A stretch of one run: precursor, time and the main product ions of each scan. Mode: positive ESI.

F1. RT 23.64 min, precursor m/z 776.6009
104.1065 86
132.1018 23
184.0740 82
313.2756 5
776.6019 100

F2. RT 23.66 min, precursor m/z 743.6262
70.0638 6
88.0752 2
97.1003 3
116.0702 33
121.1007 2
184.0740 4
265.2531 6
380.3164 94
439.3905 15
743.6284 100

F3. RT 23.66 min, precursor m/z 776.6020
104.1065 81
132.1018 23
184.0736 88
313.2729 4
776.6013 100

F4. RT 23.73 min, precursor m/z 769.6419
70.0641 3
116.0701 19
408.3476 50
467.4217 8
769.6416 100

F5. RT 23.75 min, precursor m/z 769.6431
70.0642 3
116.0702 21
408.3476 47
769.6443 100

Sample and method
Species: Acanthophora
Acquired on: impact II
Preparation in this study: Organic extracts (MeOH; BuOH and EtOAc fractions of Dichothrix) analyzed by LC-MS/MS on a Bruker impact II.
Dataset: Sea Urchin Feeding studies
Keywords: cyanobacteria, algae, sea urchin, molassamide, dictyol B
MassIVE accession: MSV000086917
